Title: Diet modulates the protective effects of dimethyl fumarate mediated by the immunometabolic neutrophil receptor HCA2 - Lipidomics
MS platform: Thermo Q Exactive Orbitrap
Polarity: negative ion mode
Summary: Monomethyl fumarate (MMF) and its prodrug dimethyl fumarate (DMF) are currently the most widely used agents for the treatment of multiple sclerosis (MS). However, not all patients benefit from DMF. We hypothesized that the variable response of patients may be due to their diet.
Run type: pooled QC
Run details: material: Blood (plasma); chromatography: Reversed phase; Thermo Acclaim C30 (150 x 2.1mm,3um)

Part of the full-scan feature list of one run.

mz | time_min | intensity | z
808.522 | 16.56 | 2.2e5 | 1
940.800 | 16.56 | 2.2e5 | 1
706.638 | 16.56 | 2.1e5 | 1
774.529 | 16.56 | 1.7e5 | 1
774.560 | 16.56 | 1.3e5 | 1
1163.754 | 16.56 | 1.2e5 | 1
836.652 | 16.56 | 9.0e4 | -
678.642 | 16.56 | 8.9e4 | 1
903.634 | 16.56 | 8.3e4 | -
953.698 | 16.56 | 7.8e4 | 1
728.540 | 16.56 | 7.2e4 | -
704.429 | 16.56 | 7.1e4 | 1
390.375 | 16.56 | 7.1e4 | -
654.607 | 16.56 | 6.3e4 | -
786.635 | 16.56 | 5.9e4 | 1
678.396 | 16.56 | 4.4e4 | -
825.687 | 16.56 | 4.3e4 | -
1185.736 | 16.56 | 4.2e4 | 1
650.365 | 16.56 | 3.8e4 | -
826.680 | 16.60 | 5.4e5 | 1
826.597 | 16.60 | 5.3e5 | 1
872.680 | 16.60 | 4.8e5 | -
894.585 | 16.60 | 2.3e5 | 1
962.573 | 16.60 | 1.9e5 | 1
900.670 | 16.60 | 1.4e5 | 1
1030.560 | 16.60 | 1.3e5 | -
729.546 | 16.60 | 1.1e5 | 1
940.669 | 16.60 | 1.1e5 | -
1098.547 | 16.60 | 8.3e4 | 1
1166.536 | 16.60 | 7.2e4 | -
769.649 | 16.60 | 5.8e4 | 1
1008.661 | 16.60 | 4.5e4 | -
849.701 | 16.60 | 4.1e4 | -
964.662 | 16.64 | 7.6e4 | -
1118.615 | 16.64 | 3.8e4 | -
688.603 | 16.66 | 6.2e5 | 1
896.677 | 16.66 | 5.4e5 | 1
715.622 | 16.66 | 4.0e5 | 1
782.607 | 16.70 | 2.9e5 | 1
862.656 | 16.70 | 2.2e5 | 1
914.689 | 16.70 | 1.7e5 | 1
784.501 | 16.70 | 1.4e5 | -
1545.385 | 16.70 | 1.2e5 | -
1009.745 | 16.70 | 5.8e4 | -
1213.768 | 16.70 | 5.6e4 | -
873.711 | 16.76 | 6.4e5 | 1
710.632 | 16.76 | 5.9e5 | 1
914.782 | 16.76 | 4.7e5 | 1
2014.318 | 16.76 | 4.4e5 | 1
765.522 | 16.76 | 4.2e5 | 1
917.651 | 16.76 | 3.7e5 | 1
876.680 | 16.76 | 3.6e5 | 1
1209.584 | 16.76 | 3.4e5 | 1
859.623 | 16.76 | 2.8e5 | -
903.720 | 16.76 | 2.8e5 | 1
2082.305 | 16.76 | 2.7e5 | 1
1213.646 | 16.76 | 2.7e5 | 1
2150.294 | 16.76 | 2.5e5 | 1
742.658 | 16.76 | 2.3e5 | 1
1277.570 | 16.76 | 2.2e5 | 1
946.807 | 16.76 | 2.2e5 | -
876.611 | 16.76 | 2.1e5 | 1
680.619 | 16.76 | 2.1e5 | -
755.493 | 16.76 | 1.8e5 | -
959.615 | 16.76 | 1.6e5 | 1
293.176 | 16.76 | 1.5e5 | -
734.592 | 16.76 | 1.5e5 | -
1189.600 | 16.76 | 1.5e5 | 1
882.707 | 16.76 | 1.5e5 | -
1956.283 | 16.76 | 1.4e5 | -
1216.617 | 16.76 | 1.3e5 | -
1107.682 | 16.76 | 1.1e5 | -
962.688 | 16.76 | 1.0e5 | -
1057.636 | 16.76 | 1.0e5 | 1
1039.693 | 16.76 | 1.0e5 | -
1284.602 | 16.76 | 1.0e5 | 1
944.597 | 16.76 | 9.3e4 | -
800.616 | 16.76 | 8.6e4 | -
1360.577 | 16.76 | 7.3e4 | -
1175.668 | 16.76 | 7.2e4 | -
1825.370 | 16.76 | 7.1e4 | -
2004.288 | 16.76 | 7.1e4 | -
1393.562 | 16.76 | 7.1e4 | -
1299.554 | 16.76 | 6.6e4 | 1
1427.563 | 16.76 | 6.1e4 | -
998.756 | 16.76 | 5.4e4 | -
1395.563 | 16.76 | 4.5e4 | -
1121.765 | 16.76 | 4.4e4 | -
1810.356 | 16.81 | 8.3e5 | 1
1267.615 | 16.81 | 7.3e5 | 1
1005.622 | 16.81 | 6.9e5 | 1
1878.342 | 16.81 | 6.3e5 | 1
1946.330 | 16.81 | 5.6e5 | 1
1335.603 | 16.81 | 5.5e5 | 1
1073.609 | 16.81 | 4.9e5 | 1
941.697 | 16.81 | 4.8e5 | 1
1141.597 | 16.81 | 4.3e5 | 1
1403.590 | 16.81 | 3.7e5 | 1
1009.683 | 16.81 | 3.2e5 | 1
985.639 | 16.81 | 3.2e5 | 1
1077.671 | 16.81 | 3.1e5 | 1
1027.605 | 16.81 | 2.7e5 | 1
1145.659 | 16.81 | 2.6e5 | 1
1053.627 | 16.81 | 2.5e5 | 1
745.613 | 16.81 | 2.5e5 | 1
1019.637 | 16.81 | 2.4e5 | 1
850.667 | 16.81 | 2.4e5 | 1
1121.612 | 16.81 | 2.1e5 | 1
1080.642 | 16.81 | 2.1e5 | 1
708.653 | 16.81 | 2.0e5 | -
1281.632 | 16.81 | 1.7e5 | 1
944.670 | 16.81 | 1.7e5 | 1
1349.620 | 16.81 | 1.6e5 | 1
1345.558 | 16.81 | 1.6e5 | 1
830.595 | 16.81 | 1.6e5 | -
1012.657 | 16.81 | 1.6e5 | 1
1413.546 | 16.81 | 1.5e5 | 1
1257.588 | 16.81 | 1.4e5 | 1
1148.627 | 16.81 | 1.4e5 | 1
1095.591 | 16.81 | 1.3e5 | 1
1163.576 | 16.81 | 1.3e5 | 1
971.707 | 16.81 | 1.2e5 | -
1155.615 | 16.81 | 1.2e5 | -
1893.352 | 16.81 | 1.2e5 | -
1291.587 | 16.81 | 1.1e5 | -
2287.257 | 16.81 | 1.1e5 | -
2695.025 | 16.81 | 1.1e5 | -
1087.623 | 16.81 | 1.0e5 | -
989.649 | 16.81 | 1.0e5 | -
1325.575 | 16.81 | 1.0e5 | 1
1869.314 | 16.81 | 9.9e4 | -
1193.612 | 16.81 | 9.5e4 | -
2097.320 | 16.81 | 9.4e4 | -
1223.598 | 16.81 | 9.4e4 | 1
2165.299 | 16.81 | 8.9e4 | -
650.609 | 16.81 | 8.8e4 | -
2028.336 | 16.81 | 8.7e4 | -
1352.592 | 16.81 | 8.4e4 | 1
1004.621 | 16.81 | 7.9e4 | -
867.659 | 16.81 | 7.8e4 | -
1125.624 | 16.81 | 6.9e4 | -
1243.655 | 16.81 | 6.7e4 | 1
1420.583 | 16.81 | 6.7e4 | -
1072.609 | 16.81 | 5.5e4 | -
509.495 | 16.81 | 4.7e4 | -
888.671 | 16.86 | 3.1e5 | 1
1471.579 | 16.86 | 2.5e5 | 1
1189.766 | 16.86 | 1.9e5 | 1
728.642 | 16.86 | 1.7e5 | 1
2218.283 | 16.86 | 1.4e5 | 1
1417.609 | 16.86 | 1.2e5 | 1
1485.597 | 16.86 | 1.0e5 | 1
1461.548 | 16.86 | 7.9e4 | 1
1553.584 | 16.86 | 7.3e4 | 1
1481.533 | 16.86 | 7.3e4 | 1
1231.568 | 16.86 | 7.1e4 | -
956.659 | 16.86 | 6.7e4 | -
1311.641 | 16.86 | 6.0e4 | -
948.709 | 16.86 | 5.4e4 | -
326.904 | 16.86 | 5.1e4 | -
742.489 | 16.86 | 4.2e4 | -
682.637 | 16.89 | 3.3e5 | 1
1539.568 | 16.89 | 1.6e5 | 1
771.641 | 16.89 | 1.2e5 | -
1008.741 | 16.89 | 1.0e5 | -
996.744 | 16.89 | 1.0e5 | 1
1607.556 | 16.89 | 7.4e4 | 1
1394.563 | 16.89 | 5.1e4 | -
1034.758 | 16.89 | 4.7e4 | -
1211.749 | 16.89 | 4.4e4 | -
855.599 | 16.89 | 4.2e4 | -
900.717 | 16.92 | 6.7e5 | 1
1104.868 | 16.92 | 3.7e5 | 1
1671.382 | 16.92 | 2.3e5 | 1
1739.370 | 16.92 | 1.9e5 | 1
1807.355 | 16.92 | 1.5e5 | 1
1875.340 | 16.92 | 1.3e5 | 1
938.632 | 16.92 | 1.1e5 | -
1943.325 | 16.92 | 1.1e5 | 1
974.589 | 16.92 | 1.1e5 | -
754.656 | 16.92 | 9.1e4 | -
2011.314 | 16.92 | 9.1e4 | 1
1092.586 | 16.92 | 8.9e4 | 1
972.591 | 16.92 | 8.9e4 | -
956.613 | 16.92 | 8.6e4 | 1
1024.601 | 16.92 | 8.4e4 | -
709.656 | 16.92 | 6.9e4 | -
878.672 | 16.92 | 6.6e4 | -
842.630 | 16.92 | 6.5e4 | -
982.637 | 16.92 | 5.7e4 | -
955.608 | 16.92 | 5.5e4 | -
1421.585 | 16.92 | 3.9e4 | -
784.624 | 16.96 | 6.7e5 | 1
992.666 | 16.96 | 6.4e5 | 1
870.705 | 16.96 | 3.3e5 | 1
910.610 | 16.96 | 2.8e5 | 1
978.597 | 16.96 | 2.7e5 | 1
1114.572 | 16.96 | 1.9e5 | 1
1060.651 | 16.96 | 1.9e5 | 1
1046.584 | 16.96 | 1.3e5 | 1
